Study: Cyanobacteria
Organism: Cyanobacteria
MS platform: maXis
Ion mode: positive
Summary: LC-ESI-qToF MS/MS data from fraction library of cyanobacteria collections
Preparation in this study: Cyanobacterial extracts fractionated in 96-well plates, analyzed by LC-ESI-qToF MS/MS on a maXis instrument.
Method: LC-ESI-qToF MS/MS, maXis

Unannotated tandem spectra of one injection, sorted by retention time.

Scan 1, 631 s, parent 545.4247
171.0606 1
293.1356 1
294.1472 1
305.2419 1
331.6885 1
347.1848 1
388.8777 1
392.7723 1
419.2758 3
420.2772 2
427.2119 1
511.4571 1
543.3914 2
545.4179 100

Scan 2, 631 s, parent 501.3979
155.0768 3
158.9602 10
184.8864 4
219.1814 3
226.9512 28
227.9553 4
294.9372 4
301.2568 3
362.9229 3
375.2489 3
388.8487 5
408.3034 3
499.3698 5
501.3907 100

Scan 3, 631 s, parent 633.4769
147.0915 20
158.9604 75
226.9536 100
226.9888 21
350.7569 21
358.1488 21
362.9242 65
430.8667 20
430.9116 73
498.8997 40
588.4988 20
598.8990 22
631.4348 25
631.5530 21

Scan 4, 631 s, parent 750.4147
158.9631 9
226.9493 9
320.8625 8
430.9039 6
447.9094 7
647.5182 5
679.4385 5
709.3762 100
709.4647 6
710.3814 48
711.3755 50
712.3787 13
746.8370 9
748.4093 7

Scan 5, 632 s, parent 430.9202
90.9798 4
158.9645 19
226.9511 100
227.9545 10
252.8799 6
283.9767 4
294.9387 6
320.8681 4
362.9261 5
384.3507 4
428.3040 7
428.3712 7
429.3097 6
429.3663 5

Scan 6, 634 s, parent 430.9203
157.0880 9
158.9090 7
158.9637 14
204.1041 8
226.9516 100
227.9584 17
228.9568 8
239.9495 9
320.8590 8
321.2334 8
322.8689 9
397.7333 8
413.3693 8
429.3662 18

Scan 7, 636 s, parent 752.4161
226.9517 5
333.0690 5
544.3679 4
631.4189 4
693.3508 4
709.3786 100
710.3829 50
711.3769 66
712.3804 24
713.3828 6
749.3424 4
749.5135 18
750.4114 4
750.5173 14

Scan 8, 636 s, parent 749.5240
174.0300 5
226.9557 6
277.1773 9
588.0934 5
681.8163 5
709.3775 100
710.3816 54
711.3766 67
712.3826 30
713.3734 6
730.4360 7
746.8519 5
747.8500 8
749.5128 27

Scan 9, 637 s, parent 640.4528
185.1329 14
226.9490 25
241.2834 17
283.2567 16
293.1886 17
301.2168 31
362.9192 15
371.1544 19
502.3588 15
505.1636 15
608.8217 16
637.4606 25
638.5627 15
640.4433 100

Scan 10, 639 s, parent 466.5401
106.0857 30
149.0604 40
149.1090 27
235.2050 26
242.2116 26
270.2454 100
298.2772 34
327.0341 28
347.7786 28
352.8102 32
357.2735 39
397.2539 28
425.2599 28
429.3693 28

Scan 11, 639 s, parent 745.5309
226.9527 15
228.1450 5
230.1180 5
274.0755 5
375.0031 5
494.5706 5
503.2992 6
540.8967 8
545.3441 6
546.3437 6
693.3421 7
709.3808 100
710.3918 16
745.5215 27

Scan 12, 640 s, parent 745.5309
158.9624 7
199.1652 6
226.9567 11
235.1299 4
242.1031 5
252.8759 6
336.9355 11
337.8530 6
631.4233 5
693.3485 9
708.4472 5
709.3793 100
710.3806 10
742.4825 6

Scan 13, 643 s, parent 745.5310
207.2119 3
226.9526 4
311.2055 3
374.9256 3
489.2782 3
524.9060 3
608.7816 3
615.3828 13
616.3931 3
674.4427 3
709.3793 100
709.8297 3
710.3818 8
743.4551 3

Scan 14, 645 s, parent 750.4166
226.9513 2
693.3519 3
709.3825 100
710.3862 41
711.3822 45
712.3863 18
713.3895 3

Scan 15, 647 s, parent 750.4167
693.3478 3
695.3480 2
709.3815 100
710.3847 41
711.3818 41
712.3834 21
713.3857 3

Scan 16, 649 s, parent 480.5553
119.9547 7
207.0831 6
229.8372 7
254.2814 8
271.3248 8
343.1367 6
373.1747 6
396.3221 8
441.2965 28
442.3077 7
452.7872 7
464.5150 7
477.2163 8
480.5484 100

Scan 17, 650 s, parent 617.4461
175.9520 4
216.0848 3
222.1586 3
227.0104 4
311.2081 3
319.9478 3
357.2498 3
386.2422 3
397.2542 3
493.3127 3
558.1045 3
614.7726 3
615.4657 6
617.4381 100

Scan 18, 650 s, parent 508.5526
158.9670 4
162.9076 4
226.9541 4
227.1304 4
256.2593 11
256.3198 4
274.0164 4
284.2964 6
312.3409 5
371.1678 5
443.9646 4
458.5137 4
506.5463 4
508.5461 100

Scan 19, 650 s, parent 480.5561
270.3199 6
277.9071 6
296.8899 8
311.0972 7
322.3514 6
344.2882 7
347.9236 8
365.8120 6
399.8164 7
414.2689 7
441.2882 17
441.3140 12
442.3126 6
480.5493 100

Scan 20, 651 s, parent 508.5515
90.9801 4
218.1434 4
219.1674 4
226.9498 5
256.2638 7
273.0162 4
284.2955 15
333.2390 4
439.1480 5
475.3174 5
489.7947 4
491.2006 4
506.5561 7
508.5466 100

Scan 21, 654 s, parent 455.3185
125.1310 4
175.0159 3
218.2045 3
226.9621 4
252.8752 3
320.8621 4
385.1767 5
419.4727 4
422.2814 3
452.3474 3
453.2917 3
453.5240 7
453.7933 3
455.3139 100

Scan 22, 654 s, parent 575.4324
158.9609 8
226.9429 9
301.1810 8
308.3301 8
320.8770 8
371.1692 13
372.1181 10
415.7762 8
417.0025 8
531.5338 9
532.5266 8
556.8538 11
573.4092 93
575.4265 100

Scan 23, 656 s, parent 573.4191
168.1016 3
215.1496 3
226.9491 7
326.3075 3
439.1478 3
445.2692 3
446.9041 3
482.7663 3
487.2992 4
507.1433 6
508.1377 3
530.5156 4
571.0308 3
573.4120 100

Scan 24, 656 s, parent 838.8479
158.9674 10
226.9511 100
263.1343 11
294.9391 17
362.9246 10
430.9151 33
566.8924 48
634.8820 27
635.8908 10
675.1620 11
702.8677 48
770.8605 18
771.9321 11
803.3107 10

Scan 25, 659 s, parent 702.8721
158.9641 44
226.9500 76
294.8759 11
297.1824 10
345.1593 15
347.7162 11
362.9235 35
412.3397 10
430.9144 100
456.2374 11
498.9029 16
669.4749 22
669.9459 11
700.4658 10

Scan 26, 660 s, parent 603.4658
90.9783 7
158.9673 11
214.1560 7
215.0906 9
226.9529 20
284.8438 7
429.2879 8
469.3669 7
533.3164 9
584.8237 8
601.2657 7
601.3708 8
601.4531 9
603.4582 100

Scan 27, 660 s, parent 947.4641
226.9513 30
301.1855 10
311.0135 8
362.9268 10
380.0963 7
430.9100 8
439.5098 10
522.6026 7
544.3051 8
635.9069 7
652.2946 7
733.2220 7
796.7668 7
947.4527 100

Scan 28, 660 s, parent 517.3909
61.9554 12
148.9806 10
226.9534 25
227.1956 10
279.1916 38
280.2094 11
292.1953 12
381.9024 12
408.4699 11
514.5486 10
515.3544 43
515.4061 84
515.7299 13
517.3851 100

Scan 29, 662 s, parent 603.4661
158.9647 12
197.0454 7
226.9536 21
263.1638 6
400.8999 6
411.3704 6
430.9177 6
452.4200 7
533.4952 7
583.3948 6
601.3697 6
601.4299 11
601.4677 8
603.4604 100

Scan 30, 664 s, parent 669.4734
158.9639 3
226.9510 11
291.1472 3
294.9488 2
329.1095 2
362.9238 10
363.9371 3
430.9179 4
498.9052 4
566.8878 2
601.8682 2
666.9911 5
667.4957 5
669.4644 100

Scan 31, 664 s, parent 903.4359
198.9627 9
226.9509 70
228.9629 8
362.9240 10
363.9338 10
430.9100 22
494.5962 8
498.9037 17
566.9055 12
634.8743 11
702.8649 16
899.6189 11
900.6257 11
903.4244 100

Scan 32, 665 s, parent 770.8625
158.9644 34
226.9512 100
294.9591 17
352.8992 12
362.9235 30
417.0103 21
430.2596 12
430.9138 43
473.0671 30
498.9018 37
566.8905 16
702.8615 21
767.5606 15
770.8539 14

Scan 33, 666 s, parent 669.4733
158.9658 6
226.9517 12
352.9103 3
362.9264 5
383.1028 3
430.9073 10
498.8965 6
584.8684 3
634.8766 3
640.4612 3
666.9875 6
667.3961 3
667.4640 3
669.4634 100

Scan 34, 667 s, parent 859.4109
146.0918 26
226.9490 100
227.9566 28
362.9180 36
363.9415 23
430.9136 29
447.9141 24
498.9123 24
510.2479 29
521.1655 23
522.6066 30
566.8824 32
691.7462 23
700.8091 23

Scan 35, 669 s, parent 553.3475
158.9619 6
226.9476 10
270.2772 7
296.1981 7
422.9200 6
441.2199 16
497.2794 100
498.2825 55
499.2772 13
550.6198 11
551.3552 11
551.4333 12
551.6246 6
551.6696 6

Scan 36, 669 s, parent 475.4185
135.0038 8
214.0070 8
251.0395 10
303.1808 7
307.1017 8
320.2289 7
364.1884 7
419.2369 20
420.2357 13
421.2275 7
472.3419 7
473.3543 6
473.4947 8
475.4143 100

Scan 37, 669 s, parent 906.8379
158.9656 14
226.9515 100
294.9442 19
362.9229 30
363.9324 11
430.9064 24
566.8854 11
580.7342 9
634.8814 18
702.8541 25
770.8552 31
771.8412 14
903.5859 17
904.4256 10

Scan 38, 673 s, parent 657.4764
173.1558 10
226.9527 11
242.9269 10
243.1751 19
320.8663 8
397.2609 9
430.9160 15
449.9202 11
455.3604 10
456.8381 18
502.8661 9
524.8138 13
635.8837 11
657.4697 100

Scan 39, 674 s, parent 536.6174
158.9641 10
226.9498 11
336.8290 12
336.9258 12
362.9241 11
452.7951 9
453.7841 10
472.9001 12
494.5475 9
533.3312 14
533.3723 10
534.3258 16
534.4100 13
536.6105 100

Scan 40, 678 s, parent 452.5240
216.9258 10
216.9545 13
221.9184 7
261.0212 9
320.8668 7
343.1335 7
352.8104 8
371.1664 7
385.1830 13
388.1569 10
421.2564 9
450.2846 8
450.3690 8
452.5182 100

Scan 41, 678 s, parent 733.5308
158.9627 30
181.0832 15
226.9512 33
252.8733 14
362.9253 36
371.1712 15
430.9168 100
431.9146 29
566.8792 23
698.4808 15
730.4257 21
730.4659 21
730.7818 16
731.4617 15

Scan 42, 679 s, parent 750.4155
226.9536 5
430.9256 6
574.2935 9
693.3502 11
695.3444 6
709.3805 100
710.3000 5
710.3832 57
711.3773 78
712.3835 19
713.3794 6
746.8335 8
747.8583 8
748.4525 5

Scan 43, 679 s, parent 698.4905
158.9647 11
182.1882 6
197.1737 9
209.0409 7
226.9521 55
329.2404 8
362.9246 10
430.9164 20
431.9211 7
498.8945 7
566.8904 18
634.8672 8
695.9824 9
698.4871 100

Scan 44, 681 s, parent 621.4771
138.0267 38
207.0941 42
223.1239 48
270.2389 65
298.2736 43
324.1858 43
340.3554 100
407.2741 48
408.2785 44
430.9117 38
521.4351 50
604.4433 36
618.4105 37
619.4362 42

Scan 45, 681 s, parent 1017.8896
226.9493 7
270.2390 11
270.9823 4
298.2699 7
349.1819 4
395.1734 4
430.9165 5
472.9063 4
520.4309 100
521.4360 33
522.4402 7
522.5958 9
524.6181 5
1017.8941 4

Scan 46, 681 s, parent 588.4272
198.1214 13
226.9512 16
270.2430 62
271.1473 11
298.2747 51
299.2791 18
309.3053 10
338.9284 9
517.3848 13
517.9214 9
520.4314 100
520.4923 17
521.4387 48
522.4424 15

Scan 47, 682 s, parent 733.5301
158.9665 2
226.9494 10
235.1269 3
294.9334 2
362.9268 3
430.9133 5
446.2099 1
498.9038 2
520.4327 4
566.8890 2
634.8676 2
698.4904 3
698.9887 2
733.5203 100

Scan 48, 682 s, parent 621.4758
138.0276 13
210.1872 10
211.0582 10
216.9189 13
298.2718 13
311.1844 13
311.2827 11
340.3540 21
407.2714 15
430.9083 11
519.3638 12
520.5823 11
619.4322 21
621.4674 100

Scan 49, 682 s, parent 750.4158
96.1339 6
226.9529 12
251.0813 6
499.3237 6
695.3442 8
709.3775 100
710.3820 59
711.3774 50
712.3777 33
746.8380 7
747.6035 6
747.8585 12
748.4454 18
748.5603 6

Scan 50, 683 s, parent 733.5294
158.9647 5
226.9515 6
227.9552 4
293.2401 2
294.9406 3
362.9269 4
566.8864 4
663.4526 2
698.4803 4
698.9916 4
715.5049 2
729.5530 2
731.4582 3
733.5208 100

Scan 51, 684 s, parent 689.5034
158.9626 11
214.1470 6
226.9509 10
313.2773 6
420.8771 6
519.3643 17
520.3665 12
547.4613 5
621.4703 16
622.4874 8
686.4462 7
687.2172 6
687.4973 7
689.4963 100

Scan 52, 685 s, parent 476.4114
135.0453 7
196.2022 7
226.2312 7
256.2589 11
329.2109 6
339.0389 7
359.8794 7
422.2365 6
457.3122 7
473.4764 7
474.3325 6
474.4077 7
474.7957 8
476.4064 100

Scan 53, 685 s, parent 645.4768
158.9610 16
227.9525 10
254.9005 10
284.8394 9
351.2791 8
371.1591 23
430.9249 9
513.1330 9
515.3532 8
519.3338 9
522.6033 8
595.4178 9
643.4062 9
645.4685 100

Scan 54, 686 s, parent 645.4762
158.9605 6
227.1389 7
227.9530 6
287.1647 6
439.1392 7
563.3525 6
611.4110 6
612.9176 6
616.5044 5
641.6276 5
642.5100 7
643.5027 9
643.5577 6
645.4675 100

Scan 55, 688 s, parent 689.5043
158.9616 1
214.1575 1
243.1697 1
272.6972 1
280.1976 2
478.2365 1
621.4655 1
622.4700 2
644.5814 1
685.4464 1
686.4471 2
687.4540 2
687.5198 1
689.4958 100

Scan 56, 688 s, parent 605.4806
225.9504 4
226.9536 8
282.2833 5
285.8753 5
305.2114 5
324.1153 5
355.2705 4
450.5196 4
497.2787 5
520.5919 5
602.4406 5
603.4067 16
603.4594 19
605.4749 100

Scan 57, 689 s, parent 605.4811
209.0415 2
226.9539 3
249.9633 2
282.3113 2
301.2067 2
336.9261 3
430.9081 4
489.7649 2
535.1628 2
577.2410 2
602.4489 6
603.4113 8
603.4604 15
605.4764 100

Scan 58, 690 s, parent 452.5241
188.9819 5
189.0202 6
226.2113 4
259.0165 5
261.0284 5
279.2598 4
313.1724 5
362.9301 5
409.9438 5
414.7483 5
452.5194 100

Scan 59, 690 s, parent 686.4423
226.9525 65
227.1959 35
242.9284 30
243.1766 32
251.1319 30
272.1921 51
280.9650 32
400.9844 32
448.3246 35
665.2067 34
683.4296 34
684.2088 40
684.4859 40
686.4395 100

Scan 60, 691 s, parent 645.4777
142.9964 1
158.9644 1
226.9495 3
247.0862 1
247.1268 1
250.1910 1
277.1815 1
284.2685 1
430.9034 1
507.1296 1
519.3265 1
643.4359 1
643.5600 1
645.4712 100

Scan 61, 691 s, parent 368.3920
128.1478 6
130.1578 13
131.1682 5
153.1259 4
166.1545 4
203.9769 5
282.3137 4
301.1716 8
301.2130 4
302.1774 4
312.3351 14
313.3283 6
337.8721 5
368.3895 100

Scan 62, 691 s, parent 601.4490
158.9636 10
226.9483 21
237.1382 10
291.1950 15
294.9364 10
362.9228 10
430.9121 19
465.2157 12
502.5016 9
557.4943 10
598.5555 10
599.3629 11
599.4647 13
601.4474 100

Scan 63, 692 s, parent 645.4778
226.9494 4
251.1942 1
280.1974 1
293.2093 1
299.1406 1
300.1706 1
309.2043 1
362.9243 1
381.2620 2
519.3317 1
567.1386 1
643.4979 1
643.7125 1
645.4694 100

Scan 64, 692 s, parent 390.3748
178.9793 5
179.0672 5
185.1276 4
272.3193 5
331.1930 7
348.2614 4
363.1944 4
364.2684 4
388.2746 4
390.3698 100

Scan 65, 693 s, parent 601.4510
156.1122 10
158.9614 18
175.1478 11
214.1615 12
226.9522 27
291.1982 16
293.2093 17
311.3044 10
494.5621 10
502.4908 12
598.5433 14
599.3980 11
599.4828 11
601.4441 100

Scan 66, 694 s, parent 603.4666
122.1028 4
241.1881 4
291.1923 5
309.2438 3
332.2555 4
346.2337 4
430.9127 6
462.4901 4
499.9199 4
502.4223 3
502.4999 5
601.3144 3
601.4452 28
603.4598 100

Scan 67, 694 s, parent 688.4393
221.1132 5
227.1988 6
244.1827 5
311.1855 5
332.8397 6
415.2544 8
432.2290 6
433.3047 5
460.2177 6
621.4747 5
685.4370 36
685.5228 5
686.4467 11
688.4341 100

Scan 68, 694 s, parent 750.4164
158.9666 18
226.9479 27
278.1598 9
362.9249 7
430.9131 14
695.3326 8
709.3835 100
710.3844 27
711.3813 37
712.3846 22
713.3920 11
746.8416 23
747.5315 12
748.4531 10

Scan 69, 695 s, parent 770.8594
158.9640 18
159.9779 9
226.9514 100
362.9249 31
417.0049 11
430.9137 25
464.4296 9
473.3403 10
498.9035 27
499.8968 10
566.8837 34
595.3648 11
634.8758 30
635.8751 11

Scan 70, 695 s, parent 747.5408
143.0842 8
226.9486 21
388.8548 15
397.3094 9
512.8359 9
583.0574 9
693.3506 9
700.4933 8
709.3779 100
710.3851 55
711.3779 26
745.5208 13
745.7853 8
747.5353 34

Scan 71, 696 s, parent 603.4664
226.9507 2
291.1921 3
313.2738 2
601.4438 85
603.4592 100

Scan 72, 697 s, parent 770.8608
151.0494 9
158.9656 34
226.9514 100
227.9556 11
278.1557 9
362.9240 34
430.9142 40
431.9195 12
498.9012 44
500.9056 10
566.8875 32
634.8759 36
634.9401 10
702.8608 13

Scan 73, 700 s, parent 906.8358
158.9644 21
226.9505 100
301.1700 12
317.1444 11
362.9274 44
430.9110 25
498.8984 13
535.3188 10
566.8887 30
634.8723 39
702.8610 27
770.8412 37
838.8475 17
906.8306 16

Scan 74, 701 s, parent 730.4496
128.9507 17
226.9515 34
252.8759 21
318.8734 19
354.2542 22
430.9177 31
450.2292 20
512.9484 19
685.4435 62
686.4338 24
698.9908 24
727.5062 100
728.0060 79
728.5071 52

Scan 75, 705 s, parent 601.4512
158.9615 13
226.9518 25
291.1935 5
294.9395 6
313.2715 4
362.9268 21
430.9143 11
498.9021 5
502.4879 4
598.3837 10
599.3749 6
599.4899 5
599.5400 5
601.4425 100

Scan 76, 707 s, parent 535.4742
226.9535 16
270.2454 5
284.2881 4
285.2986 5
310.2370 10
504.3160 4
532.3538 6
532.4692 5
533.3251 11
533.3665 8
533.4159 5
533.4618 5
533.8270 6
535.4705 100

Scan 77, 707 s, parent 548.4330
135.0529 10
166.8198 9
173.0610 9
255.2465 20
298.2298 10
323.2247 12
464.4656 10
492.5623 9
509.3873 10
545.4735 23
545.5367 10
546.3746 13
546.5151 10
548.4264 100

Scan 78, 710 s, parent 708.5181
226.9504 15
439.1989 25
440.2060 12
495.2634 100
496.2655 36
551.3270 38
552.3372 16
607.3876 27
608.3907 13
663.4517 82
664.4510 48
665.4578 11
706.4565 17
708.5103 98

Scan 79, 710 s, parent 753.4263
226.9470 27
268.9636 10
362.9226 11
495.2655 10
685.4310 100
686.4349 33
687.4376 15
709.3813 48
710.3809 43
711.3781 51
712.3851 16
713.3773 22
750.4953 10
753.4286 24

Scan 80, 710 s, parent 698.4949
158.9633 32
174.9555 14
226.9493 100
311.2997 15
362.9246 17
430.9095 57
498.8973 12
566.8854 34
629.4758 12
634.8750 14
664.4648 12
694.4548 14
695.4754 16
698.4869 56

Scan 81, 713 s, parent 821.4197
109.0269 11
156.1376 13
157.0815 29
161.1081 22
226.9482 30
364.3190 11
467.2532 12
523.6057 12
535.3043 12
685.4379 100
686.4423 64
687.4374 17
727.5012 10
819.5197 14

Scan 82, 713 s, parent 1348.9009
226.9510 9
294.8686 5
303.1924 6
430.9089 7
500.9122 7
514.9628 5
685.4355 100
686.2960 5
686.4357 58
687.4391 16
688.4436 10
702.8655 8
1017.7999 7
1348.8893 27

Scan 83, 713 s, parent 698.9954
154.1374 9
158.9629 16
226.9530 100
228.9642 9
294.9360 12
362.9255 20
430.9136 57
498.9035 19
501.1661 12
566.8904 30
657.0052 10
679.4424 11
697.4662 9
698.9892 34

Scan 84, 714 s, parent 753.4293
226.9512 8
430.9064 8
621.4208 6
685.4365 100
686.4403 55
687.4388 12
693.3506 7
694.3548 8
709.3785 36
710.3866 20
711.3834 28
712.3908 15
750.5859 6
753.4286 14

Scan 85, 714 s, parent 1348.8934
226.9550 15
362.9275 6
494.0520 5
499.9211 5
685.4345 100
686.4362 38
687.4405 13
702.8735 8
833.5728 5
1023.2891 5
1060.7562 5
1174.2794 5
1342.0640 6
1348.8877 9

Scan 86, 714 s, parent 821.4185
158.1011 11
158.1537 10
158.9668 16
161.1135 11
164.1096 11
226.9505 33
250.9561 11
397.2091 9
488.3187 10
536.5820 13
566.8942 10
685.4378 100
686.4352 44
687.4355 27

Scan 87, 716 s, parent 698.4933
158.9637 35
226.9521 79
294.9398 10
362.9291 27
430.9148 100
495.2861 10
498.9054 14
556.8012 11
566.8920 36
634.8648 11
634.9106 19
695.4881 11
696.6389 13
698.4901 56

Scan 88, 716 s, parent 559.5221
226.9506 12
251.1323 9
256.9172 9
294.9921 9
306.2148 9
420.8992 9
425.1475 9
488.4412 9
493.3483 8
493.4146 8
497.5207 9
523.2195 9
556.3270 8
559.5188 100

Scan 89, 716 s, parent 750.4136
226.9521 23
631.4131 11
663.4897 13
685.4369 65
686.4391 20
686.9855 10
709.3817 100
710.3860 48
711.3751 46
712.3820 20
713.3768 11
746.8441 26
747.8621 22
748.4711 11

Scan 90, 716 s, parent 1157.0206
216.9174 10
226.9523 19
294.9448 13
447.0287 10
493.4677 10
494.5666 100
495.5703 20
496.5761 17
505.0457 11
686.4452 19
702.8588 14
756.5226 10
1085.4209 11
1120.3125 10

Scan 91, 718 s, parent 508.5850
224.2373 8
233.2325 11
256.2587 9
343.1787 9
372.1688 11
438.2319 9
439.1555 18
440.1544 10
441.3617 10
487.8466 11
505.3472 9
506.5308 15
506.5905 9
508.5793 100
